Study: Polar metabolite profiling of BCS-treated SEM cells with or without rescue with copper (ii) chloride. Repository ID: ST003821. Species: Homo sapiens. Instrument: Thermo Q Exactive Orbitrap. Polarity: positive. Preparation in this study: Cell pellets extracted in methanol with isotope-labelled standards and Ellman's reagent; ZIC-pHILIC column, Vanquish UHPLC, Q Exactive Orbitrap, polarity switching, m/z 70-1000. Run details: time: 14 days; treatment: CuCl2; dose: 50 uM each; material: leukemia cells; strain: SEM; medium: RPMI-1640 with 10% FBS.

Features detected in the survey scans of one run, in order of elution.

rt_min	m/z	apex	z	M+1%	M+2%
9.80	184.967	1.3e5	-	-	-
9.80	265.080	1.3e5	-	-	-
9.80	172.097	1.1e5	-	-	-
9.80	123.092	8.2e4	-	-	-
9.82	86.096	5.2e5	-	-	-
9.82	144.065	2.2e5	-	-	-
9.82	203.175	2.0e5	-	-	-
9.82	184.138	1.9e5	-	-	-
9.82	252.997	1.5e5	-	-	-
9.82	161.096	1.2e5	-	-	-
9.85	116.034	2.2e5	-	-	-
9.85	120.056	1.6e5	-	-	-
9.85	123.117	1.1e5	-	-	-
9.85	132.102	1.1e5	-	-	-
9.87	398.080	2.2e5	-	-	-
9.87	452.320	1.7e5	-	-	-
9.87	314.146	1.3e5	-	-	-
9.87	290.269	1.3e5	-	-	-
9.87	610.179	1.2e5	-	-	-
9.90	691.132	7.0e5	1	27	-
9.90	76.458	2.6e5	-	-	-
9.90	92.046	2.2e5	-	-	-
9.90	405.196	1.8e5	-	-	-
9.90	310.111	1.7e5	-	-	-
9.90	95.102	1.5e5	-	-	-
9.92	321.092	6.9e5	-	-	-
9.92	272.999	2.7e5	-	-	-
9.92	330.007	1.4e5	-	-	-
9.92	244.165	1.2e5	-	-	-
9.92	296.096	1.1e5	-	-	-
9.92	335.081	9.4e4	-	-	-
9.92	168.011	9.3e4	-	-	-
9.95	158.154	7.6e5	1	12	-
9.95	336.139	1.9e5	-	-	-
9.95	281.139	1.5e5	-	-	-
9.95	239.128	1.3e5	-	-	-
9.95	413.020	1.2e5	-	-	-
9.95	115.075	1.1e5	-	-	-
9.95	121.045	1.0e5	-	-	-
9.95	116.143	1.0e5	-	-	-
9.95	442.035	9.2e4	-	-	-
9.95	169.134	8.6e4	-	-	-
9.95	147.080	6.3e4	-	-	-
9.97	376.025	6.6e5	-	-	-
9.97	309.078	4.6e5	-	-	-
9.97	563.120	3.3e5	-	-	-
9.97	140.011	2.9e5	-	-	-
9.97	298.096	2.5e5	-	-	-
9.97	430.035	2.4e5	-	-	-
9.97	478.097	2.2e5	-	-	-
9.97	251.000	2.0e5	-	-	-
9.97	126.266	1.9e5	-	-	-
9.97	340.988	1.8e5	-	-	-
9.97	309.226	1.7e5	-	-	-
9.97	663.451	1.6e5	-	-	-
9.97	177.033	1.5e5	-	-	-
9.97	142.086	1.4e5	-	-	-
9.97	91.054	1.3e5	-	-	-
9.97	748.093	1.3e5	-	-	-
9.97	80.049	1.2e5	-	-	-
9.97	213.123	1.1e5	-	-	-
9.97	103.955	1.1e5	-	-	-
9.97	428.382	1.0e5	-	-	-
9.97	227.183	9.5e4	-	-	-
9.97	370.166	9.5e4	-	-	-
9.97	133.086	9.3e4	-	-	-
9.97	234.097	8.8e4	-	-	-
9.97	198.149	8.7e4	-	-	-
9.97	106.086	8.4e4	-	-	-
9.97	252.144	7.8e4	-	-	-
10.00	491.090	4.7e5	1	17	-
10.00	716.152	4.3e5	1	36	23
10.00	543.026	3.5e5	-	-	-
10.00	530.054	3.5e5	-	-	-
10.00	293.098	2.5e5	-	-	-
10.00	184.042	1.6e5	-	-	-
10.00	441.269	1.3e5	-	-	-
10.00	253.154	9.7e4	-	-	-
10.00	75.055	9.4e4	-	-	-
10.00	192.087	9.1e4	-	-	-
10.00	176.962	7.3e4	-	-	-
10.00	175.148	7.1e4	-	-	-
10.02	195.003	3.8e5	-	-	-
10.02	583.045	1.5e5	-	-	-
10.02	178.122	1.1e5	-	-	-
10.02	170.045	1.0e5	-	-	-
10.02	129.147	9.7e4	-	-	-
10.02	400.242	9.6e4	-	-	-
10.02	124.040	8.8e4	-	-	-
10.04	321.053	5.1e5	1	20	-
10.04	161.128	3.0e5	-	-	-
10.04	448.046	1.8e5	-	-	-
10.04	378.067	1.5e5	-	-	-
10.04	90.055	1.2e5	-	-	-
10.04	222.097	1.0e5	-	-	-
10.04	313.175	7.1e4	-	-	-
10.07	379.106	2.0e5	-	-	-
10.07	247.093	1.4e5	-	-	-
10.07	254.108	1.2e5	-	-	-
10.07	191.128	1.2e5	-	-	-
10.07	233.174	1.1e5	-	-	-
10.07	160.097	1.1e5	-	-	-
10.07	549.034	9.9e4	-	-	-
10.07	365.205	8.0e4	-	-	-
10.07	146.118	7.9e4	-	-	-
10.09	132.065	3.4e5	-	-	-
10.09	84.044	3.4e5	-	-	-
10.09	170.058	1.9e5	-	-	-
10.09	238.092	1.8e5	-	-	-
10.09	332.044	1.6e5	-	-	-
10.09	103.131	1.5e5	-	-	-
10.09	188.055	1.4e5	-	-	-
10.09	489.114	1.3e5	-	-	-
10.09	206.066	1.3e5	-	-	-
10.09	218.066	1.3e5	-	-	-
10.09	215.066	1.2e5	-	-	-
10.09	189.123	1.2e5	-	-	-
10.09	271.104	1.2e5	-	-	-
10.09	477.367	1.2e5	-	-	-
10.09	186.124	8.2e4	-	-	-
10.09	461.205	7.7e4	-	-	-
10.09	270.115	7.2e4	-	-	-
10.12	280.101	1.7e5	-	-	-
10.12	342.023	1.6e5	-	-	-
10.12	399.109	1.5e5	-	-	-
10.12	237.169	1.4e5	-	-	-
10.12	249.108	1.3e5	-	-	-
10.12	338.034	1.2e5	-	-	-
10.12	303.081	1.2e5	-	-	-
10.12	472.128	1.2e5	-	-	-
10.12	142.050	1.1e5	-	-	-
10.12	273.119	9.5e4	-	-	-
10.12	72.044	9.1e4	-	-	-
10.12	236.998	9.1e4	-	-	-
10.12	279.093	9.0e4	-	-	-
10.12	416.091	7.4e4	-	-	-
10.12	414.976	6.9e4	-	-	-
10.12	156.138	6.7e4	-	-	-
10.14	245.113	8.1e5	1	14	-
10.14	120.065	6.9e5	-	-	-
10.14	233.026	5.9e5	-	-	-
10.14	260.076	2.6e5	-	-	-
10.14	264.071	1.6e5	-	-	-
10.14	178.071	1.6e5	-	-	-
10.14	418.004	1.3e5	-	-	-
10.14	153.018	1.0e5	-	-	-
10.14	284.032	9.4e4	-	-	-
10.14	247.044	8.8e4	-	-	-
10.14	421.320	8.0e4	-	-	-
10.17	192.050	7.2e5	-	-	-
10.17	146.980	7.0e5	-	-	-
10.17	320.107	4.4e5	-	-	-
10.17	255.008	2.1e5	-	-	-
10.17	278.086	1.6e5	-	-	-
10.17	296.063	1.6e5	-	-	-
10.17	347.096	1.6e5	-	-	-
10.17	235.056	1.1e5	-	-	-
10.17	611.096	1.1e5	-	-	-
10.17	480.073	1.1e5	-	-	-
10.17	167.068	9.9e4	-	-	-
10.17	125.096	8.9e4	-	-	-
10.17	235.154	7.8e4	-	-	-
10.17	277.053	7.8e4	-	-	-
10.17	72.081	7.8e4	-	-	-
10.17	179.128	7.3e4	-	-	-
10.17	356.278	6.9e4	-	-	-
10.19	450.017	3.7e5	-	-	-
10.19	236.076	2.9e5	-	-	-
10.19	212.043	1.7e5	-	-	-
10.19	174.040	1.7e5	-	-	-
10.19	791.148	1.7e5	-	-	-
10.19	307.063	1.4e5	-	-	-
10.19	260.053	1.4e5	-	-	-
10.19	283.078	1.3e5	-	-	-
10.19	365.067	1.3e5	-	-	-
10.19	208.081	1.2e5	-	-	-
10.19	214.180	1.0e5	-	-	-
10.19	315.058	9.9e4	-	-	-
10.19	124.039	9.6e4	-	-	-
10.19	302.107	9.1e4	-	-	-
10.19	182.868	8.8e4	-	-	-
10.19	324.092	7.9e4	-	-	-
10.19	610.179	7.6e4	-	-	-
10.19	293.174	6.4e4	-	-	-
10.19	537.166	6.4e4	-	-	-
10.22	126.055	1.3e5	-	-	-
10.22	212.055	1.1e5	-	-	-
10.22	506.012	1.1e5	-	-	-
10.22	342.101	1.1e5	-	-	-
10.22	263.076	1.0e5	-	-	-
10.22	242.066	1.0e5	-	-	-
10.22	116.107	1.0e5	-	-	-
10.22	174.998	9.0e4	-	-	-
10.22	188.128	8.8e4	-	-	-
10.22	653.053	8.6e4	-	-	-
10.22	813.129	8.4e4	-	-	-
10.22	436.065	8.2e4	-	-	-
10.22	136.076	7.4e4	-	-	-
10.22	372.317	6.9e4	-	-	-
10.22	272.076	6.6e4	-	-	-
